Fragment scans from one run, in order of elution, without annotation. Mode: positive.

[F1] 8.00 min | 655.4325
655.4284:100
653.5547:10
653.4514:19
652.9270:7
652.8953:7
652.5906:11
652.0831:8
585.4158:16
563.3776:8
338.1078:37
337.1819:9
337.1021:62
328.6789:9
226.9501:7

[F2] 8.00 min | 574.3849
574.3867:100
572.4890:7
572.3848:11
571.4451:8
571.3586:7
515.4390:7
507.3134:10
458.8669:10
288.1248:7
283.2666:9
229.1467:7
215.1498:11
200.9589:8
164.9261:10

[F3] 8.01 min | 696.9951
696.9999:100
695.4434:38
695.0157:36
447.2896:48
383.2250:32
360.2513:35
331.7350:43
291.2209:35
273.1939:35
273.1658:33
255.1633:37
233.1715:42
186.1227:58
175.1308:53

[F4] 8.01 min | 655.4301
655.4390:100
653.5707:11
653.4609:9
652.5590:14
652.4056:12
621.1453:9
585.4138:9
565.3792:8
386.9915:9
339.1053:8
338.1088:55
337.1054:60
321.1392:8
287.1821:8

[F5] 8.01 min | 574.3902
574.3881:100
572.4852:10
571.8513:10
571.4022:8
529.4130:12
527.4314:7
337.1076:10
322.8819:8
283.2675:19
232.9040:8
214.1205:8
186.9145:9
161.1221:8
110.1062:9

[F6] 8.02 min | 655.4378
655.4333:100
653.5452:8
653.4968:11
653.4526:8
652.7490:13
652.5706:9
652.4628:8
652.3552:10
349.8947:7
339.0943:9
338.1068:46
337.0962:35
252.8761:12
184.8880:9

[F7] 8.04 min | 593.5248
590.4868:87
590.3999:100
581.9459:43
504.9085:53
449.3200:51
388.2490:60
387.2620:49
386.8954:47
252.8704:47
228.0896:49
226.9550:65
216.9183:55
87.0513:41
85.1019:49

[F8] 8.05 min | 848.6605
848.6592:100
846.6445:16
846.0222:12
845.6823:18
813.0381:11
649.8011:11
437.1687:9
337.1085:18
203.0490:9
192.9017:9
185.0817:9
184.1726:10
158.9616:13
117.0897:9

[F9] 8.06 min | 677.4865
674.5576:7
674.4957:11
631.4281:8
545.3694:7
366.1439:15
365.1383:100
338.1097:11
337.1145:20
233.1725:10
204.1514:7
166.1351:6
158.9685:7
140.0693:7
137.1060:8

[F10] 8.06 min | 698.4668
698.4745:100
696.5910:8
696.4028:7
695.5765:17
695.3843:6
688.4879:13
430.9121:7
337.1082:10
273.1848:13
244.1682:18
226.9526:25
215.1453:13
175.1274:7
117.0924:18

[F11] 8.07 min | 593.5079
593.5080:100
591.4854:7
591.4425:3
590.3945:4
560.8246:3
458.9244:4
456.8331:4
404.6923:3
320.8490:3
313.2352:3
310.2920:3
184.8863:6
109.1014:3
95.0839:4

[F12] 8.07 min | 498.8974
497.3822:16
496.4256:21
496.3273:22
495.8091:17
495.5614:25
494.3065:20
481.3663:15
275.9769:17
226.9538:100
186.9064:19
158.9661:34
128.9516:14
107.9645:17
90.9794:15

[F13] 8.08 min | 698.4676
698.4702:100
696.5801:11
696.4830:6
695.6016:11
695.5710:8
695.4556:4
430.9224:6
337.1030:10
293.1975:4
282.1908:5
273.1738:5
244.1572:5
226.9556:9
215.1422:6

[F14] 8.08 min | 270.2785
270.2767:100
267.8983:8
224.8932:9
200.8625:5
184.8907:8
148.0853:7
84.0876:5
83.0831:8

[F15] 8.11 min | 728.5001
728.5007:100
726.9506:5
726.5577:5
726.5286:4
726.0298:5
725.6373:5
725.5815:4
725.4866:8
725.1971:5
724.6015:8
698.9665:4
215.1405:6
184.8921:5
184.0728:9

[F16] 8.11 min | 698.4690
698.4658:100
696.5812:7
696.5420:7
696.4723:9
695.5783:25
695.4902:5
694.4525:9
683.6053:7
665.5851:6
649.7163:6
384.3275:7
337.1042:15
243.1533:8
117.0880:6

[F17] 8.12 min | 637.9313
637.9317:97
636.4179:53
635.5691:60
635.4304:46
634.4559:57
337.1037:39
261.1686:36
226.9497:100
203.1299:50
200.1275:48
90.9754:41
88.0462:49
87.0429:46
80.9508:35

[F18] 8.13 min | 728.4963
728.4960:100
726.6013:5
726.5270:4
726.0181:5
725.6105:8
725.4781:4
724.9653:4
724.6091:13
385.2206:3
337.1035:3
320.8619:3
301.2159:3
244.1677:6
184.0669:6

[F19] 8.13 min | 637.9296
637.9321:57
635.4584:68
617.9031:43
617.4109:63
593.6733:30
337.1020:35
325.1953:36
258.1585:36
226.8797:42
203.1311:30
139.0802:27
90.9743:29
87.0436:100
81.0315:41

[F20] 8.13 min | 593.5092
593.5092:100
591.4651:4
591.4313:6
590.4875:6
590.0328:3
552.3294:4
525.2900:3
287.1503:3
252.8786:5
184.8909:4
181.1209:3
177.1121:6
125.0003:4
109.0974:4

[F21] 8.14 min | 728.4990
728.5005:100
726.5243:6
726.0231:7
725.6047:2
725.4876:3
725.4172:2
724.9661:4
724.5964:5
417.2591:2
389.2475:2
273.1830:2
184.0749:3
175.1332:3
117.0922:3

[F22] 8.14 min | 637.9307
637.9335:81
635.5426:28
635.4500:40
617.4135:27
498.9004:32
430.9092:33
362.9265:59
362.8927:36
325.2007:64
294.8662:26
254.9012:31
226.9511:84
87.0446:100
81.0309:31

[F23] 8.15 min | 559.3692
559.3633:100
557.4507:12
556.4203:7
515.3185:6
507.1454:6
502.4384:7
365.1442:8
352.8690:5
315.2380:6
249.1574:8
240.2423:6
216.9212:6
127.1134:6
87.0438:6

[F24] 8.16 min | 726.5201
726.5204:100
725.0017:18
724.9590:18
724.6037:34
724.4693:85
724.3917:21
723.6074:75
723.3655:16
698.5245:15
621.3115:17
563.3812:15
273.1861:29
175.1291:22
117.0901:35

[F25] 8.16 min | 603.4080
603.4102:100
601.5300:7
601.4780:8
601.4178:7
582.3868:5
578.6874:4
541.4973:4
493.3349:5
263.1510:6
249.1498:7
235.1661:6
216.0417:5
177.1284:7
80.9467:5

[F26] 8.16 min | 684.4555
684.4551:100
682.6259:11
682.5651:32
681.5560:32
681.0387:8
661.9750:9
382.2876:8
368.1634:8
366.9023:8
365.1553:9
337.1037:12
316.2107:11
257.1119:8
226.9546:11

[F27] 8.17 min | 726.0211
726.0195:100
724.4675:81
723.6074:89
723.4689:31
723.3873:29
505.3416:22
389.2597:24
371.2404:24
313.2075:23
302.2151:27
273.1900:25
244.1733:25
233.1788:25
117.0934:56

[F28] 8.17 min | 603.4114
603.4123:100
601.5311:4
601.4412:7
600.5035:4
592.4120:4
465.2446:4
333.2677:4
329.2444:5
290.1979:4
261.1054:4
181.1452:5
158.9595:4
133.1032:4
133.0620:4

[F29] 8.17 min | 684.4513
684.4562:100
682.5547:10
682.4800:9
681.9712:8
681.5715:35
680.9510:8
627.4493:6
430.9167:6
366.1442:6
338.1165:7
287.2020:8
226.9497:8
197.1210:7
145.1003:9

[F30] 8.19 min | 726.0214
726.0204:100
724.4662:40
723.5484:34
723.4971:22
723.4033:17
723.0037:15
719.4933:20
717.5359:30
679.4657:18
447.2991:28
273.1871:18
117.0907:57
90.9848:16
87.0430:18

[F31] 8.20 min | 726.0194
726.0239:100
724.4720:57
723.5998:38
723.4918:21
717.4960:19
621.4298:20
445.2805:19
389.2498:17
302.2026:19
273.1866:29
215.1425:30
186.1235:30
175.1313:21
117.0925:32

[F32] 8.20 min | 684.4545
684.4529:100
682.6237:14
682.5699:16
681.5618:42
681.5069:10
681.4562:18
680.9479:29
646.6282:13
432.3163:12
381.3871:12
365.1409:12
226.9491:11
200.1270:13
117.0904:10

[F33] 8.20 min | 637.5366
637.5375:100
635.5113:3
634.5472:3
617.4023:3
603.4269:3
430.9160:3
337.0992:6
326.1823:3
325.2021:8
226.9497:5
158.9685:9
90.9765:4
87.0429:4
81.0309:3

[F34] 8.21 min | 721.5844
721.5845:100
719.5119:17
506.3358:12
505.3387:15
273.1808:11
244.1645:17
215.1466:29
186.1236:29
175.1311:20
157.1260:20
117.0924:30
101.0940:16
99.0790:11
81.0311:14

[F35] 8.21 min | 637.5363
637.5406:100
635.5001:2
635.4406:8
634.4872:3
634.4434:13
430.9117:4
362.9164:4
337.1071:6
325.2007:3
294.8805:3
226.9486:17
200.9440:2
200.7621:3
158.9624:7

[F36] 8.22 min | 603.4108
603.4084:100
601.7087:6
601.4935:5
601.4458:7
600.2732:6
586.0990:6
583.5026:5
545.4848:5
449.3932:6
338.1206:5
302.2684:6
290.9785:6
243.1716:5
200.9492:7

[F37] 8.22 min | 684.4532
684.4559:100
682.9380:10
682.5831:21
682.4885:18
681.9562:13
681.5629:59
681.4605:45
680.9395:20
680.6089:10
665.9482:9
401.2662:11
365.1440:12
346.7889:11
338.1089:16

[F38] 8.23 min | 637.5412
637.5373:100
635.5652:4
635.4955:4
635.4293:4
634.4901:4
634.4337:3
508.3133:2
430.9122:6
362.9273:9
337.1099:3
226.9512:13
159.1427:3
158.9666:5
87.0451:3

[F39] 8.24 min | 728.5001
728.4990:100
726.5226:5
726.0221:4
725.6639:1
725.4951:2
724.9604:3
691.9766:1
302.2043:1
273.1807:1
244.1670:1
186.1212:1
117.0924:2
115.0764:1
101.0957:1

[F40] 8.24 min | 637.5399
637.5384:100
635.3781:2
634.4386:5
468.3390:3
464.3245:2
430.8970:2
362.9245:4
337.1154:5
309.2837:3
294.9239:2
283.2616:2
226.9545:6
158.9602:2
87.0453:3

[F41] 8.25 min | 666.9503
666.9547:36
664.5540:100
663.5508:71
663.4673:32
663.4299:18
646.4919:14
621.4248:16
599.4269:54
599.3506:13
358.2884:13
287.1815:12
226.9540:37
158.9631:21
87.0427:25

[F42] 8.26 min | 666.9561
666.9570:62
664.5615:41
664.4706:24
663.5570:100
663.4637:12
646.9224:19
622.4031:12
621.4051:14
600.4426:18
599.4247:76
287.1857:18
258.1629:12
226.9548:13
87.0429:42

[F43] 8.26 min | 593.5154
593.5119:100
591.5026:3
591.4575:4
591.3645:2
590.5784:2
590.5503:2
590.4225:2
523.7428:2
523.3984:3
310.3034:3
256.9225:2
238.9550:2
184.8883:2
80.9484:2

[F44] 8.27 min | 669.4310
669.4335:100
667.5253:2
667.4575:9
666.9515:14
646.4260:3
631.4734:3
621.4200:2
599.4379:9
258.1661:3
226.9498:4
200.1209:6
90.9778:2
87.0451:6
81.0321:3

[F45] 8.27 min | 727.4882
727.4908:100
725.5201:5
725.1440:5
724.9783:17
724.8177:5
724.4686:13
563.3868:4
437.3091:4
308.3376:3
302.2039:4
273.1807:4
226.9485:4
184.0730:6
117.0887:7

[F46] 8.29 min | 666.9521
666.9524:100
664.5549:70
664.4849:24
663.5505:96
663.4656:23
646.9260:13
646.4313:12
599.4275:32
258.1635:23
226.9518:24
203.1294:20
200.1220:20
87.0434:82
81.0322:13

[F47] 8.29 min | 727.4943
727.4913:100
725.8354:5
725.4673:8
724.9636:11
724.7968:6
724.4623:6
339.1188:5
338.1079:6
337.1062:27
320.8595:5
273.1892:6
243.1591:5
184.0733:6
115.0778:7

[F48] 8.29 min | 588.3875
588.3875:100
586.4681:8
585.4393:15
399.4111:9
310.3070:6
283.2611:13
273.2099:6
216.9174:12
206.1443:6
189.1127:17
184.8871:9
171.1014:8
95.0832:7
89.0232:6

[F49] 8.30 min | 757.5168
757.5194:100
755.5400:6
755.0304:6
754.6016:3
753.5651:3
727.9810:3
724.4195:3
675.3735:2
556.8627:4
392.9009:3
366.1415:5
365.1376:22
302.2103:2
291.1995:3

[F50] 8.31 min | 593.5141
593.5095:100
591.4727:5
591.4148:2
590.4060:4
589.9570:1
584.9854:1
547.3722:2
453.5067:2
373.2369:2
320.8734:3
310.3130:2
226.9486:2
184.8895:3
139.0790:1

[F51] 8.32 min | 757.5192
757.5223:100
755.5473:10
755.0507:4
754.4499:2
753.5833:1
728.5145:2
631.4778:2
399.3214:2
366.1434:2
365.1335:7
273.1862:2
226.9493:2
175.1350:1
117.0920:2

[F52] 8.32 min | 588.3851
588.3846:100
586.5786:7
586.4164:8
585.9082:13
585.4286:11
578.3821:7
572.4898:7
465.1819:6
452.3856:6
399.4019:11
311.0779:7
283.2637:23
189.1135:15
99.0814:10

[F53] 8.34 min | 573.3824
571.4767:16
571.0342:10
570.8840:16
570.4092:8
508.1904:6
389.3316:5
365.1632:6
352.8932:7
284.2705:7
283.2618:26
234.8952:6
218.9065:7
149.1352:6
101.0710:100

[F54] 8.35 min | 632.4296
632.4331:100
630.9263:4
630.4533:9
629.5079:10
573.3980:5
563.3702:4
284.2606:5
283.2654:20
233.0752:11
226.9464:6
158.9663:4
157.1222:5
97.0669:4
88.9694:4

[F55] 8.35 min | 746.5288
744.8412:100
744.1627:9
743.5808:10
743.1868:9
302.2065:11
273.1906:15
256.1544:9
244.1673:9
233.1785:10
233.0784:10
215.1432:21
186.1245:30
175.1347:27
117.0909:19

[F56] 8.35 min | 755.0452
755.0472:100
752.6307:16
752.5329:17
751.6042:26
751.5070:21
621.4236:15
447.2925:20
436.9366:14
389.2786:14
389.2510:27
365.1350:35
215.1494:22
186.1282:16
117.0899:19

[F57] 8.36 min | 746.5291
744.8474:100
743.8715:21
737.5098:23
389.2677:21
302.2070:16
273.1910:24
244.1639:18
226.9524:19
215.1462:27
186.1256:36
175.1337:34
157.1221:19
117.0924:42
81.0314:18

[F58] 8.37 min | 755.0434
755.0458:100
753.5081:23
752.6275:22
751.5920:24
751.4858:34
621.4225:22
563.3699:39
447.2919:36
365.1362:21
313.2004:24
244.1675:42
226.9455:27
118.0918:21
117.0887:22

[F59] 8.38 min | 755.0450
755.0474:95
751.6133:38
751.4366:24
750.2361:27
746.5322:37
738.5261:25
621.4229:37
564.4012:28
307.1972:25
302.2089:26
233.1732:49
226.9534:32
175.1321:27
117.0915:100

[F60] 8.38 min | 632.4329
632.4319:100
630.5479:7
630.4903:6
630.3291:6
629.9604:8
461.5314:4
362.9281:6
291.1842:5
283.2638:16
233.0892:5
226.9490:16
158.9669:5
157.1196:5
81.0325:5

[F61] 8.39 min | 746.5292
744.8480:100
744.1685:31
505.3469:22
447.2979:18
389.2554:19
273.1877:22
244.1659:31
226.9525:18
215.1460:24
186.1243:32
175.1344:35
157.1219:19
117.0906:73
101.0969:14

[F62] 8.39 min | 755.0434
755.0410:100
752.6222:45
737.4977:36
719.4893:30
679.4594:34
621.4150:30
563.3865:44
505.3380:42
447.2893:37
365.1420:57
331.2266:28
255.1495:26
244.1657:63
117.0917:50

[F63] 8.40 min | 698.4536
698.4520:100
696.5869:12
695.9861:10
695.5772:22
676.4446:4
675.9551:5
631.4685:10
440.3723:4
233.0819:4
226.9509:8
184.0728:4
171.1057:4
115.0753:6
87.0458:10

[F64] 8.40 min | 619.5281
619.5319:100
617.4741:16
617.4158:9
582.3689:14
573.3726:6
563.3702:6
532.2396:6
448.9964:6
268.2343:6
264.1790:6
206.1418:9
163.1215:5
126.0579:5
115.0744:8

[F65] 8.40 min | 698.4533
698.4534:100
696.5782:8
696.4791:9
695.9739:9
695.5789:11
695.4608:2
675.9439:2
675.4437:3
632.4673:2
631.4755:5
337.1065:2
261.1715:2
226.9531:6
87.0442:5

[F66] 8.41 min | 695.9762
695.9777:100
693.5830:21
693.5397:20
693.4722:17
693.4154:20
693.3732:18
675.9603:39
675.4480:69
631.4767:35
583.3500:18
417.2633:19
233.0772:22
226.9518:29
87.0457:92

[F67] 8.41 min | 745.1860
745.1782:100
743.5644:17
743.1874:17
679.4562:19
447.2958:26
389.2527:25
273.1892:25
233.1737:34
215.1461:26
186.1233:42
175.1312:16
158.9652:16
117.0879:32
99.0803:29

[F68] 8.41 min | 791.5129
789.5866:14
789.4919:20
788.5887:11
759.5281:12
759.0160:16
758.5326:44
758.0244:70
757.5175:100
756.4985:12
733.3965:13
691.2879:10
337.1183:11
184.8860:11
184.0727:11

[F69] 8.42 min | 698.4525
698.4527:100
696.5822:5
696.4689:8
695.9697:12
695.5793:9
676.4659:1
675.9495:2
675.4506:2
631.4846:1
430.9184:1
229.1422:2
226.9497:2
200.1185:1
87.0440:6

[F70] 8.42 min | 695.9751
695.9749:100
694.0037:20
693.4582:24
692.4564:19
676.4385:20
675.4562:40
631.4641:43
287.6885:21
230.1485:18
229.1427:18
226.9498:28
200.1200:22
189.8163:21
87.0440:64

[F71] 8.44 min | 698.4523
698.4541:100
696.5920:5
696.4790:7
695.9778:14
695.5841:10
695.5274:2
675.9632:3
675.4572:5
631.4693:5
258.1662:2
233.0760:2
200.1209:2
145.0823:2
87.0445:10

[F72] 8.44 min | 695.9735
695.9715:100
693.5681:25
693.4896:22
676.4500:15
675.9512:12
675.4576:46
631.4678:34
299.1471:15
203.1215:12
200.1240:31
158.9662:15
133.8913:12
90.9777:18
87.0447:71

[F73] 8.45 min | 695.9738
695.9795:100
693.5955:27
693.5457:24
693.4755:32
675.9502:20
675.4415:32
632.4686:30
631.4670:32
515.3214:21
314.8553:19
226.9520:36
203.1317:19
197.1153:18
87.0432:63

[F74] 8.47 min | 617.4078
617.4094:100
615.5904:4
615.4303:9
614.9241:4
598.5593:2
596.3836:2
594.8986:4
594.4191:2
515.3232:2
515.0733:3
310.2839:3
309.2780:4
283.2635:7
226.9533:2

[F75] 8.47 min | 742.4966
742.4958:100
740.6005:24
740.5483:7
740.5079:7
740.0261:14
739.6062:75
739.5116:12
738.4963:7
719.9924:24
679.4669:12
604.4138:10
226.9559:10
206.1613:9
115.0761:10

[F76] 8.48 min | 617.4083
617.4099:100
615.5754:26
615.4188:8
614.5365:5
594.8997:5
492.4243:5
416.3519:5
399.4154:5
337.1062:11
309.2826:5
283.2628:16
205.0437:4
165.0831:4
157.1257:6

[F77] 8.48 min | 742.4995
742.4995:100
740.6015:15
740.0203:5
739.6097:33
738.9783:5
738.7581:6
737.5063:5
719.9908:8
719.4503:5
690.9692:4
472.9032:4
447.3050:6
117.0907:6
87.0436:8

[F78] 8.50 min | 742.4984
742.4936:100
740.6127:23
740.5228:11
740.0151:8
739.6066:49
738.4820:5
720.5085:5
720.0015:6
719.5157:9
348.9131:5
255.1612:5
226.9521:6
117.0915:9
99.0828:6

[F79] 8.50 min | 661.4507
661.4539:100
659.5049:6
659.4775:5
659.4413:4
658.5298:5
592.5055:5
591.5035:6
359.0903:5
320.8677:4
309.2791:7
226.9541:7
200.1216:5
184.8877:8
157.1198:5

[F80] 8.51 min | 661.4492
661.4518:100
659.5146:7
659.4429:3
658.9901:5
591.5001:5
524.8488:3
489.1859:2
371.2437:3
322.2169:3
313.1543:2
252.8745:4
177.1191:4
158.9647:3
117.0921:3

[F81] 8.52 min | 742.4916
742.4988:100
740.6138:17
740.5244:7
739.6039:41
739.5217:10
719.9925:7
719.4946:6
718.4888:6
699.4642:6
691.4781:6
497.3271:5
286.8609:7
226.9507:5
117.0890:6

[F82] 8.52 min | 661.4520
661.4520:100
659.4824:6
659.1099:2
658.7709:2
644.0554:2
464.1497:2
309.2799:4
307.7100:2
264.1800:3
233.1771:2
226.9488:2
206.1405:3
200.1269:2
184.8882:2

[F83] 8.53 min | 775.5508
773.6133:27
609.4786:18
563.3751:18
505.3606:20
447.3000:19
367.2139:21
302.7141:18
244.1662:17
215.1428:64
186.1210:43
184.8868:19
175.1342:51
117.0918:100
101.0961:23

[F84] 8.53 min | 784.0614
784.0676:100
782.5515:20
781.5942:27
781.5245:21
780.5894:25
780.5055:23
775.5450:28
501.3294:19
447.2947:40
389.2459:24
273.1863:25
226.9522:27
186.1253:30
117.0931:32

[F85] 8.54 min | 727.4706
727.4725:100
725.5073:11
724.9941:18
724.5974:5
708.6510:3
705.4955:3
704.9774:3
675.4490:5
411.3608:6
229.1425:4
226.9502:7
203.1292:3
200.1227:4
87.0450:8

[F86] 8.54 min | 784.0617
784.0641:100
781.0562:13
780.5239:16
563.3699:15
505.3354:17
429.2845:13
389.2510:22
313.1989:13
302.2048:16
273.1857:27
244.1682:14
226.9485:15
175.1315:14
117.0902:17

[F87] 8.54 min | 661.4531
661.4529:100
659.5146:3
659.4689:6
658.9633:3
658.8480:3
657.4630:3
629.4435:3
320.8687:7
309.2755:7
252.8745:7
218.9243:6
184.8909:6
152.1082:3
115.0773:3

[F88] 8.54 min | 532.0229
532.0227:100
530.4545:11
530.3563:24
530.3073:11
529.3759:19
522.3295:11
488.0814:16
432.2383:11
247.8289:12
232.9892:11
226.9526:26
226.8746:12
219.1820:11
198.9640:15

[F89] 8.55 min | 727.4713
727.4729:100
725.8250:2
725.5609:5
725.4980:13
724.9976:12
704.9529:2
704.4586:2
411.3595:1
337.1056:2
258.1625:1
226.9497:1
200.1193:1
137.1059:2
87.0452:5

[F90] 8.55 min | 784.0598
784.0638:100
781.5420:16
737.5014:21
679.4529:29
621.3934:17
563.3798:37
506.3335:16
505.3357:19
503.3189:15
389.2546:18
331.2126:19
302.2079:28
244.1646:27
175.1327:25

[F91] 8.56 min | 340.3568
340.3593:100
338.3376:13
338.1073:49
337.1064:6
321.3066:8
321.2131:5
254.2485:6
181.0393:5
164.1536:5
135.0060:5
124.9371:5
109.1017:5
97.0617:5
88.0564:4

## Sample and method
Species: Homo sapiens
Instrument: maXis
Sample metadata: material: feces
Title: Danone fermentation study
